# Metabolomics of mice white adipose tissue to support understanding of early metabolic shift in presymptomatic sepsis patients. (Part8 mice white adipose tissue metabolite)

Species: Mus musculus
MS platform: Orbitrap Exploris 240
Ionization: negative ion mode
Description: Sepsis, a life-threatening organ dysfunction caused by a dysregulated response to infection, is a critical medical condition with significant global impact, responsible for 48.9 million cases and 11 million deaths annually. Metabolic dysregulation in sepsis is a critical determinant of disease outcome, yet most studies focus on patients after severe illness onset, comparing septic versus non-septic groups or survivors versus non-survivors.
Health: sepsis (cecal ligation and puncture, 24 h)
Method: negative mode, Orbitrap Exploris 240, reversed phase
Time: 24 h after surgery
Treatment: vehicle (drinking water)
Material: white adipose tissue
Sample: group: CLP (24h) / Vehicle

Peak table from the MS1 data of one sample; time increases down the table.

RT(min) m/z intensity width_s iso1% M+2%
6.84 377.204 9.5e4 3 - -
6.84 405.251 9.0e4 3 - -
6.84 545.225 8.2e4 4 - -
6.84 439.235 7.7e4 3 - -
6.84 467.210 6.9e4 3 - -
6.85 499.239 3.9e5 3 23 -
6.85 663.409 3.9e5 3 45 -
6.85 316.167 3.8e5 5 - -
6.85 391.149 3.2e5 3 16 -
6.85 385.246 3.2e5 3 18 -
6.85 421.223 2.9e5 3 - -
6.85 440.219 2.9e5 3 - -
6.85 578.357 2.8e5 3 - -
6.85 377.081 2.7e5 3 17 38
6.85 654.236 2.5e5 3 - -
6.85 345.143 2.1e5 3 - -
6.85 562.337 1.8e5 3 - -
6.85 448.241 1.7e5 3 - -
6.85 230.140 1.6e5 3 - -
6.85 594.330 1.6e5 3 - -
6.85 313.132 1.2e5 3 - -
6.85 417.217 1.2e5 3 - -
6.85 606.303 1.1e5 3 - -
6.85 418.084 1.1e5 3 - -
6.85 644.208 1.1e5 3 - -
6.85 413.131 1.1e5 5 - -
6.85 423.219 9.7e4 3 - -
6.85 420.083 9.3e4 3 - -
6.85 247.119 9.0e4 3 - -
6.85 445.068 8.9e4 3 - -
6.85 402.021 8.0e4 3 - -
6.85 523.011 7.0e4 3 - -
6.85 435.056 6.8e4 3 - -
6.85 404.018 6.7e4 3 - -
6.85 845.380 6.6e4 2 - -
6.85 376.072 6.3e4 3 - -
6.85 605.297 6.2e4 7 - -
6.86 498.341 3.5e5 3 - -
6.86 515.234 3.0e5 3 20 -
6.86 816.389 2.8e5 3 73 -
6.86 618.388 2.6e5 3 33 -
6.86 401.241 2.2e5 7 - -
6.86 431.251 2.1e5 3 22 -
6.86 533.272 2.0e5 3 - -
6.86 437.217 1.8e5 3 - -
6.86 679.405 1.7e5 3 - -
6.86 542.245 1.4e5 3 - -
6.86 568.259 1.3e5 3 - -
6.86 454.217 1.2e5 3 - -
6.86 367.052 1.1e5 5 - -
6.86 464.232 1.0e5 3 - -
6.86 706.416 9.6e4 3 - -
6.86 357.948 9.4e4 3 - -
6.86 301.196 9.4e4 3 - -
6.86 311.943 9.2e4 3 - -
6.86 236.979 9.1e4 5 - -
6.86 626.356 8.8e4 7 - -
6.86 491.248 7.6e4 4 - -
6.86 447.246 7.1e4 7 - -
6.86 538.247 6.7e4 3 - -
6.86 622.383 6.5e4 3 - -
6.87 646.274 1.2e5 3 - -
6.87 532.281 1.1e5 3 - -
6.87 394.198 9.8e4 3 - -
6.87 462.186 7.9e4 3 - -
6.87 595.277 6.7e4 3 - -
6.89 429.236 1.6e5 3 21 -
6.89 443.251 1.5e5 3 - -
6.89 590.352 1.5e5 3 - -
6.89 641.349 1.4e5 3 - -
6.89 563.334 1.4e5 3 - -
6.89 211.918 1.3e5 24 - -
6.89 573.363 1.3e5 3 - -
6.89 125.873 8.8e4 24 - -
6.89 172.098 8.5e4 3 - -
6.89 179.035 7.3e4 4 - -
6.89 525.254 7.2e4 3 - -
6.89 384.170 6.7e4 5 - -
6.89 649.396 6.2e4 5 - -
6.90 371.230 3.9e5 5 18 -
6.90 485.223 2.4e5 4 24 -
6.90 350.151 1.3e5 3 - -
6.90 401.220 1.3e5 3 - -
6.90 417.236 9.9e4 3 - -
6.90 521.298 8.6e4 4 - -
6.90 434.226 8.2e4 3 - -
6.90 411.261 7.8e4 3 - -
6.90 476.201 7.6e4 3 - -
6.90 468.283 7.3e4 3 - -
6.90 253.919 6.8e4 48 - -
6.90 426.204 5.7e4 3 - -
6.91 387.167 3.7e5 3 - -
6.91 405.215 2.8e5 4 22 44
6.91 943.986 2.8e5 3 104 -
6.91 243.135 2.2e5 3 - -
6.91 357.128 1.7e5 3 - -
6.91 444.197 1.6e5 3 - -
6.91 501.161 1.5e5 3 - -
6.91 131.071 1.4e5 5 - -
6.91 198.114 1.2e5 4 - -
6.91 631.348 1.1e5 3 - -
6.91 460.174 1.0e5 3 - -
6.91 405.250 8.1e4 3 - -
6.91 716.400 7.9e4 3 - -
6.91 442.267 6.2e4 3 - -
6.92 346.181 3.9e5 3 19 -
6.92 646.285 2.6e5 3 35 -
6.92 456.063 2.3e5 3 - -
6.92 428.252 1.5e5 7 17 -
6.92 745.340 9.7e4 3 - -
6.92 667.324 9.7e4 3 30 -
6.93 786.434 2.6e5 3 86 -
6.93 474.189 2.4e5 3 - -
6.93 461.089 1.6e5 2 - -
6.93 430.160 1.5e5 2 - -
6.93 414.186 1.2e5 3 - -
6.93 816.965 1.1e5 3 63 -
6.93 628.315 9.1e4 2 - -
6.93 396.173 8.6e4 3 - -
6.93 384.154 7.7e4 3 - -
6.94 358.198 2.7e5 4 - -
6.94 249.023 1.9e5 3 - -
6.94 547.238 1.8e5 3 25 -
6.94 529.249 1.3e5 3 - -
6.94 514.268 1.3e5 3 - -
6.94 469.224 1.2e5 3 - -
6.94 462.186 1.1e5 3 - -
6.94 479.251 1.1e5 3 - -
6.94 415.257 1.1e5 3 - -
6.94 759.406 8.2e4 3 - -
6.94 496.242 7.9e4 3 - -
6.94 451.234 7.3e4 5 - -
6.94 461.262 6.2e4 3 - -
6.95 433.246 3.1e5 3 26 -
6.95 558.218 2.0e5 3 - -
6.95 406.235 2.0e5 3 25 -
6.95 274.166 1.6e5 3 - -
6.95 384.175 1.4e5 3 - -
6.95 490.231 1.2e5 3 - -
6.95 507.221 1.1e5 3 - -
6.95 827.882 7.7e4 3 92 -
6.95 438.224 7.4e4 5 - -
6.95 406.199 7.0e4 5 - -
6.95 306.159 6.9e4 3 - -
6.95 270.182 6.7e4 3 - -
6.95 444.226 6.6e4 3 36 -
6.95 225.161 5.6e4 3 - -
6.96 202.108 2.3e5 3 - -
6.96 789.431 1.7e5 3 59 -
6.96 333.178 8.3e4 3 - -
6.96 506.212 7.6e4 3 - -
6.96 465.182 7.2e4 3 - -
6.96 316.188 7.2e4 3 - -
6.96 164.035 5.6e4 3 - -
6.97 362.209 3.5e5 3 - -
6.97 795.438 3.5e5 3 39 -
6.97 389.162 3.0e5 3 - -
6.97 527.270 3.0e5 4 22 -
6.97 378.203 2.8e5 3 19 -
6.97 449.255 1.9e5 3 - -
6.97 165.056 1.9e5 3 - -
6.97 763.397 1.7e5 3 78 -
6.97 476.273 1.3e5 4 22 -
6.97 433.192 1.2e5 3 - -
6.97 893.396 1.1e5 3 - -
6.97 701.366 9.7e4 3 - -
6.97 605.331 9.1e4 3 - -
6.97 492.197 6.8e4 3 - -
6.97 451.250 6.7e4 3 - -
6.97 820.432 6.0e4 5 81 -
6.97 533.273 5.8e4 3 - -
6.97 699.301 5.8e4 3 - -
6.99 344.219 2.8e5 6 - -
6.99 364.188 2.8e5 3 - -
6.99 513.305 2.5e5 3 - -
6.99 459.283 2.5e5 3 23 -
6.99 372.214 2.3e5 4 20 -
6.99 236.093 2.1e5 3 - -
6.99 413.277 2.0e5 4 24 -
6.99 391.199 1.9e5 3 - -
6.99 712.331 1.7e5 3 - -
6.99 549.219 1.6e5 5 22 -
6.99 471.205 1.4e5 9 - -
6.99 498.221 7.6e4 3 - -
6.99 867.496 7.5e4 3 - -
6.99 393.190 7.1e4 5 - -
6.99 758.383 6.9e4 3 - -
6.99 541.336 5.6e4 3 - -
7.00 429.236 1.6e5 5 19 -
7.00 394.181 1.6e5 3 26 -
7.00 405.235 1.1e5 3 - -
7.00 280.952 1.1e5 3 - -
7.00 703.380 9.1e4 3 - -
7.00 498.330 6.8e4 3 - -
7.00 441.272 5.9e4 3 - -
7.01 456.233 3.4e5 5 - -
7.01 397.246 2.7e5 3 20 -
7.01 127.076 2.4e5 3 - -
7.01 597.326 2.3e5 3 - -
7.01 378.217 1.7e5 3 - -
